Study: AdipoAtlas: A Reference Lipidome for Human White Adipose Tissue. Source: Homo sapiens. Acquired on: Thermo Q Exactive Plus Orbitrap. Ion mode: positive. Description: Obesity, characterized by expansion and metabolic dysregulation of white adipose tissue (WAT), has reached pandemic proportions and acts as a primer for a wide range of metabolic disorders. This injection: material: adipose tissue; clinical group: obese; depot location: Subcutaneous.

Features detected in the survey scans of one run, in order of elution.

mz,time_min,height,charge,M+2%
422.303,2.76,2.2e6,-,-
146.980,2.78,1.1e7,-,-
144.982,2.79,2.3e7,-,-
118.065,2.80,2.0e6,-,-
100.076,2.81,4.4e6,-,-
118.087,2.84,2.7e6,-,-
158.027,2.86,2.2e7,1,-
141.001,2.86,7.1e6,-,-
103.956,2.86,4.9e6,-,-
144.982,2.94,2.0e7,-,-
105.954,2.94,2.2e6,-,-
103.132,2.95,1.3e7,-,-
353.266,2.95,5.2e6,1,-
118.087,2.96,3.0e6,-,-
118.066,2.97,2.2e6,-,-
214.085,3.01,2.0e6,-,-
118.087,3.04,2.8e6,-,-
158.027,3.06,2.3e7,-,-
144.982,3.06,1.9e7,-,-
141.001,3.06,7.3e6,-,-
103.956,3.06,4.8e6,-,-
118.087,3.06,2.6e6,-,-
105.954,3.07,2.1e6,-,-
118.065,3.07,2.0e6,-,-
118.087,3.13,2.8e6,-,-
105.954,3.13,2.2e6,-,-
158.027,3.15,2.1e7,1,5
144.982,3.16,2.0e7,1,-
100.076,3.17,4.2e6,-,-
214.084,3.20,2.2e6,-,-
141.001,3.22,6.6e6,-,-
382.368,3.22,2.9e6,1,5
103.956,3.24,4.5e6,-,-
100.076,3.24,4.3e6,-,-
118.065,3.26,2.1e6,-,-
103.132,3.28,1.4e7,-,-
158.027,3.29,2.2e7,-,-
214.095,3.29,2.3e6,-,-
118.065,3.30,2.0e6,-,-
146.980,3.31,8.7e6,-,-
141.001,3.31,7.3e6,-,-
118.087,3.31,2.6e6,-,-
105.954,3.31,2.0e6,-,-
103.956,3.33,4.4e6,-,-
100.076,3.35,4.3e6,-,-
103.132,3.38,1.3e7,-,-
103.956,3.38,4.6e6,-,-
384.347,3.38,3.8e6,1,4
118.087,3.38,2.7e6,-,-
406.329,3.40,3.9e6,-,-
198.185,3.44,1.5e7,-,-
103.132,3.44,1.3e7,-,-
100.076,3.44,4.4e6,-,-
141.001,3.51,6.8e6,-,-
105.954,3.52,2.0e6,-,-
146.980,3.53,8.4e6,-,-
103.132,3.58,1.2e7,1,-
103.956,3.58,4.0e6,-,-
144.982,3.59,1.7e7,-,-
158.027,3.60,2.3e7,-,-
141.001,3.60,7.3e6,-,-
158.027,3.66,2.2e7,-,-
141.001,3.66,7.0e6,-,-
118.087,3.67,2.7e6,-,-
214.085,3.69,2.1e6,-,-
144.982,3.70,1.7e7,-,-
149.024,3.70,2.3e6,-,-
391.285,3.70,2.3e6,1,4
118.066,3.70,2.1e6,-,-
103.132,3.73,1.2e7,-,-
381.298,3.76,4.8e6,1,3
141.001,3.78,7.0e6,-,-
144.982,3.86,1.7e7,-,-
100.076,3.89,4.5e6,-,-
118.087,3.89,2.7e6,-,-
144.982,3.92,1.6e7,-,-
146.980,3.92,8.2e6,-,-
226.952,3.92,2.1e6,-,-
118.065,3.92,2.0e6,-,-
214.085,3.92,2.0e6,-,-
100.076,3.95,4.5e6,-,-
118.087,3.96,2.7e6,-,-
199.189,3.96,2.2e6,-,-
118.065,3.98,2.1e6,-,-
118.065,4.01,2.1e6,-,-
103.956,4.02,3.9e6,-,-
105.954,4.02,2.0e6,-,-
100.076,4.08,4.2e6,-,-
141.001,4.09,7.6e6,-,-
118.087,4.09,2.6e6,-,-
158.027,4.10,2.3e7,-,-
103.956,4.10,4.0e6,-,-
214.095,4.10,2.5e6,-,-
214.094,4.11,2.0e6,-,-
144.982,4.12,1.6e7,-,-
100.076,4.14,4.4e6,-,-
103.132,4.21,1.3e7,-,-
141.000,4.21,7.2e6,-,-
215.089,4.21,2.4e6,-,-
118.087,4.21,2.9e6,-,-
158.027,4.24,2.4e7,-,-
118.065,4.26,2.0e6,-,-
144.982,4.27,1.6e7,-,-
141.001,4.27,7.3e6,-,-
103.132,4.30,1.3e7,-,-
141.000,4.30,7.5e6,-,-
103.956,4.33,3.6e6,1,-
158.027,4.34,2.4e7,1,4
146.980,4.37,7.1e6,-,-
146.980,4.40,7.0e6,-,-
214.084,4.41,2.0e6,-,-
118.066,4.42,2.0e6,-,-
158.027,4.45,2.4e7,-,-
103.956,4.46,3.6e6,-,-
338.342,4.48,3.1e7,-,-
144.982,4.48,1.5e7,-,-
100.076,4.49,4.5e6,-,-
339.345,4.51,6.8e6,1,1
360.324,4.51,2.6e6,-,-
118.087,4.54,2.8e6,-,-
214.085,4.56,2.0e6,-,-
158.027,4.58,2.2e7,-,-
118.087,4.58,2.5e6,-,-
118.087,4.62,2.7e6,-,-
214.095,4.62,2.1e6,-,-
141.001,4.63,7.5e6,-,-
198.185,4.65,1.6e7,-,-
103.956,4.67,3.3e6,-,-
103.956,4.71,3.5e6,1,-
158.027,4.73,2.3e7,-,-
141.001,4.73,7.5e6,-,-
214.085,4.73,2.4e6,-,-
103.956,4.74,3.4e6,-,-
100.076,4.76,4.4e6,-,-
226.952,4.76,2.4e6,1,-
103.132,4.77,1.3e7,-,-
144.982,4.78,1.4e7,-,-
118.065,4.78,2.2e6,-,-
158.027,4.81,2.3e7,-,-
214.084,4.82,2.2e6,-,-
118.065,4.84,2.1e6,-,-
149.023,4.84,2.0e6,-,-
100.076,4.85,4.4e6,-,-
158.027,4.86,2.3e7,-,-
141.000,4.86,7.3e6,-,-
118.087,4.87,2.6e6,-,-
118.087,4.90,2.7e6,-,-
144.982,4.91,1.3e7,-,-
146.980,4.91,6.2e6,-,-
214.084,4.91,2.2e6,-,-
103.132,4.95,1.3e7,-,-
103.956,4.95,3.2e6,-,-
118.087,4.96,2.6e6,-,-
100.076,4.99,4.4e6,-,-
158.027,5.00,2.3e7,-,-
103.132,5.02,1.2e7,-,-
146.980,5.03,6.2e6,-,-
103.956,5.03,3.2e6,1,-
158.027,5.04,2.3e7,1,1
431.179,5.04,2.0e6,-,-
103.956,5.08,2.9e6,-,-
146.980,5.09,5.9e6,-,-
103.132,5.10,1.2e7,-,-
100.076,5.10,4.4e6,-,-
103.956,5.10,2.9e6,-,-
158.027,5.11,2.4e7,-,-
141.001,5.11,7.6e6,-,-
214.095,5.11,2.3e6,-,-
144.982,5.13,1.0e7,-,-
118.065,5.14,2.1e6,-,-
103.132,5.16,1.3e7,-,-
212.074,5.17,2.0e6,-,-
149.023,5.17,2.0e6,-,-
103.956,5.19,3.0e6,-,-
226.952,5.20,2.4e6,-,-
158.027,5.22,2.3e7,-,-
118.087,5.22,2.9e6,-,-
144.982,5.24,1.3e7,-,-
214.085,5.24,2.1e6,-,-
149.023,5.27,2.0e6,-,-
118.065,5.27,2.0e6,-,-
226.952,5.29,2.5e6,1,-
158.027,5.30,2.5e7,1,-
146.980,5.31,5.6e6,-,-
103.956,5.32,3.2e6,-,-
149.023,5.33,2.0e6,-,-
144.982,5.36,1.2e7,-,-
141.001,5.36,7.2e6,-,-
103.956,5.36,2.6e6,-,-
214.084,5.36,2.3e6,-,-
149.023,5.36,2.0e6,-,-
118.065,5.38,2.0e6,-,-
100.076,5.39,4.4e6,-,-
158.027,5.40,2.3e7,-,-
103.132,5.41,1.3e7,1,-
214.095,5.41,2.2e6,-,-
141.001,5.42,7.5e6,-,-
103.956,5.42,2.7e6,-,-
144.982,5.43,1.2e7,-,-
103.956,5.45,2.9e6,-,-
